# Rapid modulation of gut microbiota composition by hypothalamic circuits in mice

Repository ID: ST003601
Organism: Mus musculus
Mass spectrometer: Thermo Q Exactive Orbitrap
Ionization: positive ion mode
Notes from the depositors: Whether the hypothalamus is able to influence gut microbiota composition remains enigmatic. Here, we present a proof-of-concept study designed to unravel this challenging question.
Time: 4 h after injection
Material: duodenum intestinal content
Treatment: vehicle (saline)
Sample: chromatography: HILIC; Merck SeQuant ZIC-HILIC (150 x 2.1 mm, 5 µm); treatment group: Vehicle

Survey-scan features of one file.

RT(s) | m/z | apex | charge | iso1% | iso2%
366 | 60.045 | 5.5e5 | - | - | -
366 | 83.080 | 1.2e5 | - | - | -
366 | 180.102 | 1.1e5 | - | - | -
369 | 496.272 | 7.2e5 | - | - | -
369 | 282.279 | 5.9e5 | - | - | -
369 | 548.336 | 4.2e5 | - | - | -
369 | 274.201 | 2.2e5 | - | - | -
369 | 133.076 | 5.0e4 | - | - | -
372 | 529.294 | 7.3e5 | - | - | -
372 | 298.274 | 4.6e5 | - | - | -
372 | 205.082 | 1.7e5 | - | - | -
372 | 280.263 | 6.6e4 | - | - | -
372 | 471.354 | 4.8e4 | - | - | -
372 | 151.059 | 3.8e4 | - | - | -
372 | 136.076 | 3.7e4 | - | - | -
376 | 144.138 | 1.0e6 | 1 | 8 | -
376 | 137.046 | 7.4e5 | - | - | -
376 | 574.313 | 1.7e5 | - | - | -
376 | 249.108 | 1.6e5 | - | - | -
376 | 263.142 | 1.6e5 | - | - | -
376 | 70.065 | 1.5e5 | - | - | -
376 | 149.149 | 1.4e5 | - | - | -
376 | 383.229 | 8.5e4 | - | - | -
376 | 145.108 | 5.1e4 | - | - | -
376 | 186.149 | 3.5e4 | - | - | -
379 | 100.076 | 1.5e6 | - | - | -
379 | 118.086 | 1.5e6 | - | - | -
379 | 90.055 | 1.1e6 | - | - | -
379 | 122.096 | 6.9e5 | - | - | -
379 | 72.081 | 5.3e5 | - | - | -
379 | 142.086 | 5.3e5 | - | - | -
379 | 108.068 | 4.8e5 | - | - | -
379 | 272.258 | 3.5e5 | - | - | -
379 | 83.080 | 3.2e5 | - | - | -
379 | 248.131 | 2.0e5 | - | - | -
379 | 213.123 | 1.5e5 | - | - | -
379 | 131.162 | 1.3e5 | - | - | -
379 | 195.123 | 1.3e5 | - | - | -
379 | 84.044 | 1.3e5 | - | - | -
379 | 81.048 | 1.2e5 | - | - | -
379 | 130.109 | 1.0e5 | - | - | -
379 | 167.154 | 8.5e4 | - | - | -
379 | 103.955 | 7.2e4 | - | - | -
379 | 135.092 | 7.0e4 | - | - | -
379 | 424.342 | 5.7e4 | - | - | -
379 | 105.953 | 4.1e4 | - | - | -
379 | 62.037 | 3.8e4 | - | - | -
379 | 425.337 | 3.7e4 | - | - | -
379 | 151.096 | 3.6e4 | - | - | -
382 | 217.155 | 1.5e6 | 1 | 8 | -
382 | 164.074 | 1.0e6 | - | - | -
382 | 230.175 | 7.8e5 | - | - | -
382 | 302.305 | 7.4e5 | 1 | 23 | -
382 | 428.300 | 5.6e5 | - | - | -
382 | 165.102 | 3.6e5 | - | - | -
382 | 201.123 | 3.1e5 | - | - | -
382 | 76.039 | 1.9e5 | - | - | -
382 | 172.133 | 1.8e5 | - | - | -
382 | 123.100 | 1.4e5 | - | - | -
382 | 400.342 | 1.1e5 | - | - | -
382 | 105.070 | 1.0e5 | - | - | -
382 | 258.206 | 6.6e4 | - | - | -
382 | 146.081 | 5.0e4 | - | - | -
385 | 102.091 | 1.3e6 | - | - | -
385 | 166.072 | 7.4e5 | - | - | -
385 | 402.284 | 7.0e5 | - | - | -
385 | 74.060 | 5.5e5 | - | - | -
385 | 218.113 | 5.3e5 | - | - | -
385 | 83.040 | 4.1e5 | - | - | -
385 | 398.290 | 4.0e5 | - | - | -
385 | 300.199 | 2.9e5 | - | - | -
385 | 363.133 | 2.7e5 | - | - | -
385 | 201.087 | 2.1e5 | - | - | -
385 | 174.149 | 9.6e4 | - | - | -
385 | 696.416 | 5.0e4 | - | - | -
385 | 337.273 | 4.2e4 | - | - | -
385 | 786.599 | 4.1e4 | - | - | -
385 | 502.497 | 3.7e4 | - | - | -
389 | 316.211 | 1.0e6 | 1 | 17 | -
389 | 224.095 | 8.4e5 | - | - | -
389 | 60.045 | 7.8e5 | - | - | -
389 | 774.542 | 6.6e5 | 1 | 49 | -
389 | 470.384 | 3.8e5 | - | - | -
389 | 468.368 | 3.8e5 | - | - | -
389 | 438.321 | 1.8e5 | 1 | 29 | -
389 | 804.588 | 1.7e5 | 1 | 49 | -
389 | 398.254 | 1.0e5 | - | - | -
389 | 184.064 | 1.0e5 | - | - | -
389 | 185.165 | 9.6e4 | - | - | -
389 | 131.082 | 5.4e4 | - | - | -
389 | 156.102 | 5.2e4 | - | - | -
392 | 752.558 | 1.7e6 | 1 | 48 | -
392 | 358.269 | 1.0e6 | 1 | 22 | -
392 | 83.081 | 4.4e5 | - | - | -
392 | 780.589 | 4.2e5 | 1 | 48 | -
392 | 518.305 | 3.8e5 | - | - | -
392 | 359.192 | 1.8e5 | - | - | -
392 | 547.341 | 1.6e5 | - | - | -
392 | 126.021 | 5.7e4 | - | - | -
392 | 533.654 | 3.6e4 | - | - | -
395 | 766.537 | 1.9e6 | 1 | 44 | -
395 | 444.368 | 1.1e6 | 1 | 29 | 4
395 | 83.057 | 9.7e5 | - | - | -
395 | 160.133 | 7.9e5 | 1 | 7 | -
395 | 790.537 | 7.4e5 | 1 | 50 | -
395 | 414.321 | 4.4e5 | 1 | 24 | -
395 | 203.139 | 2.3e5 | - | - | -
395 | 788.521 | 2.0e5 | - | - | -
395 | 258.170 | 2.0e5 | - | - | -
395 | 806.603 | 1.1e5 | 1 | 33 | -
395 | 316.223 | 9.5e4 | - | - | -
395 | 100.112 | 8.3e4 | - | - | -
399 | 764.522 | 1.6e6 | 1 | 50 | -
399 | 416.337 | 1.5e6 | 1 | 24 | -
399 | 782.569 | 9.9e4 | - | - | -
402 | 700.527 | 5.9e5 | 1 | 37 | 14
402 | 298.114 | 5.6e5 | - | - | -
402 | 754.570 | 4.4e5 | 1 | 48 | -
402 | 728.557 | 3.1e5 | 1 | 46 | 28
402 | 796.584 | 2.2e5 | 1 | 60 | -
402 | 412.305 | 2.1e5 | 1 | 30 | -
402 | 782.603 | 2.0e5 | 1 | 51 | -
402 | 754.536 | 1.4e5 | - | - | -
405 | 151.061 | 1.9e6 | - | - | -
405 | 142.123 | 1.5e6 | 1 | 9 | -
405 | 384.274 | 4.4e5 | 1 | 27 | -
405 | 738.506 | 1.8e5 | - | - | -
405 | 455.322 | 1.1e5 | - | - | -
409 | 102.066 | 8.2e5 | - | - | -
409 | 130.159 | 4.9e5 | - | - | -
409 | 83.081 | 4.4e5 | - | - | -
409 | 730.536 | 3.7e5 | 1 | 41 | -
409 | 128.107 | 3.4e5 | - | - | -
409 | 758.568 | 1.8e5 | - | - | -
409 | 171.076 | 7.5e4 | - | - | -
412 | 533.292 | 2.8e5 | - | - | -
412 | 76.039 | 1.5e5 | - | - | -
412 | 372.238 | 7.3e4 | - | - | -
415 | 83.058 | 1.2e6 | - | - | -
415 | 154.086 | 9.5e5 | - | - | -
415 | 279.170 | 8.3e5 | - | - | -
415 | 388.305 | 7.5e5 | - | - | -
415 | 772.584 | 5.5e5 | 1 | 62 | -
415 | 533.283 | 4.6e5 | - | - | -
415 | 386.290 | 4.0e5 | - | - | -
415 | 203.139 | 3.6e5 | - | - | -
415 | 101.071 | 1.7e5 | - | - | -
415 | 174.124 | 1.7e5 | - | - | -
415 | 146.092 | 1.6e5 | - | - | -
415 | 443.323 | 1.5e5 | - | - | -
415 | 216.159 | 9.3e4 | - | - | -
415 | 85.061 | 9.0e4 | - | - | -
415 | 876.559 | 5.4e4 | - | - | -
415 | 561.357 | 4.1e4 | - | - | -
418 | 344.254 | 1.7e6 | 1 | 18 | -
418 | 462.267 | 1.0e6 | 1 | 32 | 3
418 | 533.368 | 6.6e5 | 1 | 28 | -
418 | 533.359 | 4.5e5 | 1 | 41 | -
418 | 852.559 | 2.5e5 | - | - | -
418 | 880.589 | 1.7e5 | - | - | -
418 | 84.044 | 1.1e5 | - | - | -
418 | 533.403 | 8.4e4 | - | - | -
418 | 533.663 | 7.0e4 | - | - | -
418 | 129.073 | 5.8e4 | - | - | -
418 | 244.154 | 4.9e4 | - | - | -
421 | 533.380 | 2.4e5 | - | - | -
421 | 516.339 | 1.3e5 | - | - | -
421 | 256.263 | 8.3e4 | - | - | -
421 | 402.284 | 8.3e4 | - | - | -
421 | 83.043 | 3.9e4 | - | - | -
425 | 84.057 | 1.6e6 | - | - | -
425 | 536.325 | 8.8e5 | 1 | 18 | -
425 | 83.081 | 5.7e5 | - | - | -
425 | 133.330 | 2.6e5 | - | - | -
425 | 576.330 | 9.6e4 | - | - | -
425 | 226.658 | 8.2e4 | - | - | -
425 | 532.990 | 7.4e4 | - | - | -
425 | 284.294 | 4.7e4 | - | - | -
428 | 531.310 | 1.3e6 | 1 | 31 | -
428 | 83.040 | 4.2e5 | - | - | -
428 | 83.080 | 3.7e5 | - | - | -
428 | 514.283 | 1.9e5 | - | - | -
428 | 83.045 | 6.4e4 | - | - | -
431 | 330.238 | 1.2e6 | 1 | 18 | -
431 | 265.154 | 1.1e6 | - | - | -
431 | 549.320 | 1.0e6 | 1 | 25 | -
431 | 304.211 | 7.0e5 | 1 | 17 | -
431 | 235.111 | 5.7e5 | - | - | -
431 | 378.238 | 4.7e5 | - | - | -
431 | 346.331 | 3.3e5 | - | - | -
431 | 70.065 | 2.7e5 | - | - | -
431 | 547.305 | 2.4e5 | - | - | -
431 | 429.307 | 2.0e5 | - | - | -
431 | 174.149 | 1.9e5 | - | - | -
431 | 202.144 | 1.7e5 | - | - | -
431 | 410.210 | 1.5e5 | - | - | -
431 | 475.291 | 9.3e4 | - | - | -
434 | 60.045 | 1.2e6 | - | - | -
434 | 114.091 | 9.0e5 | - | - | -
434 | 151.086 | 5.1e5 | - | - | -
